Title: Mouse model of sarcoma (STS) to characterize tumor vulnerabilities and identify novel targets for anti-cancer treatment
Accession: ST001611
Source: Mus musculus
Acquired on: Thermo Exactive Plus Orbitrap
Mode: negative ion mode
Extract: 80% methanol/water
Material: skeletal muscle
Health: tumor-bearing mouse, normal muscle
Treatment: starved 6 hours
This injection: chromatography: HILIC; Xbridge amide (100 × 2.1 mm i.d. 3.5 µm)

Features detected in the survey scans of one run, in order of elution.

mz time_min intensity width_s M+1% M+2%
614.933 9.32 1.8e5 13 - -
746.990 9.32 1.8e5 6 - -
552.990 9.32 1.7e5 8 - -
470.987 9.32 1.4e5 8 - -
852.957 9.32 1.0e5 7 - -
462.938 9.32 1.0e5 8 - -
786.928 9.32 9.9e4 9 - -
828.993 9.32 9.2e4 5 - -
608.995 9.32 9.1e4 6 - -
876.918 9.32 8.5e4 6 - -
576.953 9.32 8.3e4 8 - -
934.958 9.32 8.3e4 5 - -
810.945 9.32 7.8e4 6 - -
494.949 9.32 7.4e4 12 - -
818.931 9.32 7.4e4 8 - -
736.928 9.32 6.6e4 11 - -
958.921 9.32 5.9e4 5 - -
284.031 9.32 5.3e4 21 - -
966.908 9.32 5.2e4 5 - -
658.956 9.32 4.8e4 6 - -
826.918 9.32 4.7e4 11 - -
242.965 9.32 4.1e4 14 - -
622.945 9.32 2.9e4 6 - -
329.988 9.34 3.4e5 13 27 -
331.000 9.34 3.3e5 13 - -
537.016 9.34 3.2e5 7 12 -
762.967 9.34 3.2e5 8 - -
712.967 9.34 3.2e5 8 26 28
396.972 9.34 2.6e5 13 - -
696.936 9.34 2.5e5 9 17 -
813.019 9.34 2.4e5 6 - -
844.971 9.34 2.3e5 7 - -
903.011 9.34 2.1e5 6 - -
260.976 9.34 2.0e5 18 - -
860.945 9.34 1.8e5 6 - -
778.941 9.34 1.8e5 8 - -
619.023 9.34 1.7e5 7 - -
794.971 9.34 1.7e5 8 27 -
606.998 9.34 1.6e5 8 - -
942.950 9.34 1.5e5 7 - -
635.965 9.34 1.5e5 6 - -
365.032 9.34 1.4e5 15 - -
381.010 9.34 1.4e5 17 - -
528.966 9.34 1.3e5 8 - -
918.985 9.34 1.2e5 7 - -
879.049 9.34 1.2e5 5 - -
370.973 9.34 1.2e5 14 - -
985.015 9.34 1.2e5 6 - -
668.979 9.34 1.2e5 7 - -
701.027 9.34 1.1e5 6 - -
638.949 9.34 1.1e5 12 - -
895.024 9.34 1.1e5 7 - -
463.012 9.34 1.0e5 12 - -
634.997 9.34 1.0e5 8 - -
447.035 9.34 9.7e4 12 - -
676.967 9.34 9.3e4 6 - -
340.990 9.34 9.1e4 14 - -
966.965 9.34 9.0e4 6 - -
900.936 9.34 8.9e4 7 - -
594.961 9.34 8.3e4 5 - -
610.971 9.34 7.8e4 6 - -
950.934 9.34 7.6e4 7 - -
876.975 9.34 6.8e4 6 - -
584.980 9.34 6.7e4 5 - -
725.957 9.34 6.7e4 5 - -
717.001 9.34 6.6e4 6 - -
717.969 9.34 6.6e4 5 - -
599.960 9.34 6.4e4 9 - -
654.923 9.34 6.3e4 13 66 -
518.967 9.34 6.0e4 11 - -
428.977 9.34 5.7e4 13 - -
691.001 9.34 5.6e4 6 - -
545.014 9.34 5.3e4 9 - -
982.938 9.34 5.2e4 6 - -
183.014 9.34 5.2e4 15 - -
655.961 9.34 5.0e4 5 - -
285.026 9.34 4.7e4 19 - -
340.051 9.34 4.2e4 14 - -
626.943 9.34 4.2e4 7 - -
116.973 9.34 4.0e4 15 - -
358.995 9.34 4.0e4 8 - -
640.943 9.34 2.2e4 7 - -
797.046 9.36 2.6e5 7 21 -
446.965 9.36 2.0e5 12 - -
778.996 9.36 1.9e5 7 39 -
926.971 9.36 1.6e5 7 - -
478.974 9.36 1.6e5 12 - -
560.978 9.36 1.3e5 9 - -
802.958 9.36 1.2e5 8 - -
720.954 9.36 1.1e5 9 54 -
884.963 9.36 1.1e5 7 - -
627.979 9.36 1.0e5 8 - -
642.983 9.36 9.9e4 8 - -
675.027 9.36 8.7e4 7 - -
861.000 9.36 8.1e4 7 - -
545.972 9.36 7.4e4 7 - -
724.988 9.36 6.1e4 7 - -
884.904 9.36 5.7e4 8 - -
600.970 9.36 5.7e4 7 - -
565.970 9.36 5.0e4 6 - -
